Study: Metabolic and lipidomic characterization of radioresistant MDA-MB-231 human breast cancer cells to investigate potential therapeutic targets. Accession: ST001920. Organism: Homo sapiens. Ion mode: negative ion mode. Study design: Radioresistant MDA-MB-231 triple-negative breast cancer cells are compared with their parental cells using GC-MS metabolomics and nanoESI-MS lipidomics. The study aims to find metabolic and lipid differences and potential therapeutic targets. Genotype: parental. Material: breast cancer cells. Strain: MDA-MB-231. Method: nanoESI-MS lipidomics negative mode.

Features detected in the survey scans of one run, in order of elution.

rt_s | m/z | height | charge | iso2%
29 | 568.2 | 5.8e3 | - | -
29 | 805.5 | 4.2e3 | - | -
29 | 581.9 | 4.0e3 | - | -
29 | 1012.6 | 3.1e3 | - | -
29 | 556.3 | 3.1e3 | - | -
29 | 749.5 | 2.6e3 | - | -
29 | 812.1 | 2.4e3 | - | -
30 | 588.9 | 4.7e3 | - | -
30 | 540.1 | 4.2e3 | - | -
30 | 593.2 | 3.3e3 | - | -
30 | 552.4 | 3.0e3 | - | -
30 | 626.1 | 2.8e3 | - | -
30 | 1037.8 | 2.6e3 | - | -
30 | 718.6 | 6.1e3 | 1 | -
30 | 508.4 | 2.8e3 | - | -
30 | 1088.9 | 2.5e3 | - | -
30 | 606.9 | 5.3e3 | - | -
30 | 567.4 | 4.7e3 | - | -
30 | 775.6 | 3.9e3 | - | -
30 | 640.0 | 3.6e3 | - | -
30 | 1041.6 | 3.2e3 | - | -
30 | 816.5 | 3.1e3 | - | -
30 | 835.3 | 4.5e3 | - | -
30 | 1067.4 | 2.8e3 | - | -
30 | 511.1 | 6.2e3 | 1 | -
30 | 558.5 | 5.6e3 | - | -
30 | 592.1 | 5.3e3 | - | -
30 | 590.4 | 2.7e3 | - | -
30 | 821.6 | 2.5e3 | - | -
30 | 619.2 | 2.4e3 | - | -
30 | 578.5 | 3.4e3 | - | -
30 | 581.2 | 3.2e3 | - | -
30 | 844.5 | 2.8e3 | - | -
30 | 783.4 | 3.1e3 | - | -
30 | 1039.7 | 2.9e3 | - | -
30 | 745.6 | 2.5e3 | - | -
30 | 559.3 | 6.1e3 | - | -
30 | 612.5 | 5.7e3 | - | -
30 | 557.0 | 5.1e3 | - | -
30 | 761.7 | 5.0e3 | - | -
30 | 510.6 | 3.4e3 | - | -
30 | 1040.0 | 3.4e3 | - | -
30 | 555.2 | 2.6e3 | - | -
30 | 821.6 | 2.4e3 | - | -
31 | 863.6 | 6.1e3 | - | -
31 | 609.7 | 5.8e3 | - | -
31 | 588.0 | 5.5e3 | - | -
31 | 835.8 | 5.4e3 | - | -
31 | 776.6 | 5.0e3 | 1 | -
31 | 590.2 | 4.6e3 | - | -
31 | 830.5 | 2.7e3 | - | -
31 | 773.6 | 2.7e3 | - | -
31 | 634.3 | 2.6e3 | - | -
31 | 600.2 | 2.5e3 | - | -
31 | 533.2 | 3.5e3 | - | -
31 | 831.5 | 3.2e3 | - | -
31 | 633.3 | 2.9e3 | - | -
31 | 583.1 | 6.3e3 | - | -
31 | 611.2 | 6.0e3 | - | -
31 | 549.9 | 3.1e3 | - | -
31 | 889.6 | 2.9e3 | - | -
31 | 818.5 | 4.9e3 | - | -
31 | 805.2 | 3.1e3 | - | -
31 | 1064.6 | 2.6e3 | - | -
31 | 817.3 | 2.4e3 | - | -
31 | 567.1 | 5.3e3 | - | -
31 | 578.2 | 4.3e3 | - | -
31 | 613.4 | 3.3e3 | - | -
31 | 792.6 | 2.6e3 | 1 | -
31 | 834.6 | 4.0e3 | - | -
31 | 820.6 | 3.5e3 | - | -
31 | 640.1 | 3.2e3 | - | -
31 | 636.2 | 3.2e3 | - | -
31 | 804.4 | 2.6e3 | - | -
31 | 642.0 | 2.4e3 | - | -
31 | 511.1 | 6.1e3 | - | -
31 | 595.1 | 5.8e3 | - | -
31 | 806.9 | 5.8e3 | - | -
31 | 886.6 | 5.6e3 | - | -
31 | 757.9 | 5.1e3 | - | -
31 | 819.4 | 3.3e3 | - | -
31 | 549.1 | 3.2e3 | - | -
31 | 1037.8 | 2.7e3 | - | -
31 | 819.8 | 2.6e3 | - | -
31 | 548.0 | 2.5e3 | - | -
31 | 861.6 | 5.1e3 | - | -
31 | 581.0 | 3.5e3 | - | -
31 | 831.3 | 2.9e3 | - | -
31 | 1012.5 | 2.5e3 | - | -
32 | 835.0 | 4.0e3 | - | -
32 | 791.6 | 3.0e3 | - | -
32 | 1067.8 | 2.9e3 | - | -
32 | 884.5 | 2.7e3 | - | -
32 | 766.5 | 2.7e3 | - | -
32 | 1042.8 | 2.4e3 | - | -
32 | 558.1 | 5.3e3 | - | -
32 | 611.4 | 4.7e3 | - | -
32 | 836.4 | 4.5e3 | - | -
32 | 810.1 | 3.8e3 | 1 | -
32 | 569.1 | 3.2e3 | - | -
32 | 592.9 | 3.0e3 | - | -
32 | 576.9 | 2.9e3 | - | -
32 | 857.4 | 2.6e3 | - | -
32 | 508.0 | 2.4e3 | - | -
32 | 838.5 | 2.4e3 | - | -
32 | 620.0 | 2.7e3 | - | -
32 | 1042.6 | 2.6e3 | - | -
32 | 507.1 | 2.6e3 | - | -
32 | 744.6 | 2.5e3 | - | -
32 | 618.4 | 2.5e3 | - | -
32 | 1065.6 | 2.5e3 | - | -
32 | 890.7 | 2.5e3 | - | -
32 | 748.6 | 6.0e3 | - | -
32 | 552.2 | 3.7e3 | - | -
32 | 804.4 | 2.9e3 | - | -
32 | 512.1 | 2.8e3 | - | -
32 | 845.5 | 2.6e3 | - | -
32 | 551.9 | 2.5e3 | - | -
32 | 759.3 | 5.7e3 | - | -
32 | 600.1 | 3.1e3 | 1 | -
32 | 837.6 | 3.1e3 | - | -
32 | 716.6 | 2.9e3 | - | -
32 | 593.6 | 3.7e3 | - | -
32 | 719.6 | 3.5e3 | - | -
32 | 861.9 | 3.1e3 | - | -
33 | 616.0 | 6.2e3 | 1 | -
33 | 560.3 | 5.4e3 | - | -
33 | 558.4 | 5.2e3 | - | -
33 | 784.9 | 4.5e3 | - | -
33 | 592.2 | 4.3e3 | - | -
33 | 776.6 | 3.8e3 | - | -
33 | 832.0 | 3.5e3 | - | -
33 | 810.6 | 3.2e3 | - | -
33 | 550.4 | 2.6e3 | - | -
33 | 1087.4 | 2.5e3 | - | -
33 | 630.7 | 2.4e3 | - | -
33 | 818.4 | 4.9e3 | - | -
33 | 1068.2 | 3.6e3 | - | -
33 | 750.6 | 3.6e3 | - | -
33 | 810.4 | 3.3e3 | - | -
33 | 749.5 | 3.2e3 | - | -
33 | 864.6 | 4.1e3 | - | -
33 | 539.6 | 4.0e3 | - | -
33 | 1066.8 | 3.6e3 | - | -
33 | 556.4 | 2.9e3 | - | -
33 | 1041.4 | 2.7e3 | 1 | -
33 | 764.6 | 2.4e3 | 1 | -
33 | 807.3 | 5.6e3 | - | -
33 | 534.0 | 4.0e3 | - | -
33 | 508.5 | 3.7e3 | - | -
33 | 722.8 | 2.6e3 | - | -
33 | 624.3 | 2.4e3 | - | -
33 | 560.5 | 6.2e3 | - | -
33 | 595.6 | 4.3e3 | - | -
33 | 592.4 | 4.1e3 | - | -
33 | 580.3 | 4.1e3 | - | -
33 | 844.3 | 4.1e3 | - | -
33 | 578.5 | 3.8e3 | - | -
33 | 783.8 | 3.8e3 | - | -
33 | 632.4 | 3.4e3 | - | -
33 | 626.1 | 2.4e3 | - | -
33 | 886.6 | 6.4e3 | - | -
33 | 550.2 | 4.2e3 | - | -
33 | 831.7 | 3.7e3 | - | -
33 | 809.9 | 3.2e3 | - | -
33 | 1062.5 | 2.8e3 | - | -
33 | 576.4 | 2.8e3 | - | -
33 | 838.0 | 2.6e3 | - | -
33 | 838.5 | 2.5e3 | - | -
33 | 889.7 | 3.8e3 | 1 | -
33 | 775.6 | 3.6e3 | - | -
33 | 511.0 | 5.8e3 | - | -
33 | 790.5 | 5.3e3 | - | -
33 | 615.6 | 4.7e3 | - | -
33 | 589.1 | 4.3e3 | - | -
33 | 540.3 | 3.2e3 | - | -
33 | 598.2 | 2.9e3 | - | -
34 | 568.5 | 4.8e3 | - | -
34 | 582.1 | 4.8e3 | - | -
34 | 883.6 | 3.1e3 | - | -
34 | 633.2 | 3.1e3 | - | -
34 | 577.4 | 2.4e3 | - | -
34 | 635.9 | 2.4e3 | - | -
34 | 534.4 | 5.6e3 | - | -
34 | 834.4 | 4.1e3 | - | -
34 | 590.2 | 4.0e3 | - | -
34 | 722.6 | 3.5e3 | - | -
34 | 576.1 | 3.3e3 | - | -
34 | 777.5 | 2.6e3 | - | -
34 | 1068.0 | 2.4e3 | - | -
34 | 596.5 | 4.8e3 | - | -
34 | 607.4 | 3.8e3 | - | -
34 | 1038.4 | 3.4e3 | - | -
34 | 533.2 | 3.0e3 | - | -
34 | 888.7 | 3.9e3 | - | -
34 | 623.0 | 2.6e3 | - | -
34 | 693.6 | 2.4e3 | - | -
34 | 567.1 | 4.6e3 | - | -
34 | 834.4 | 4.0e3 | - | -
34 | 1066.5 | 3.6e3 | - | -
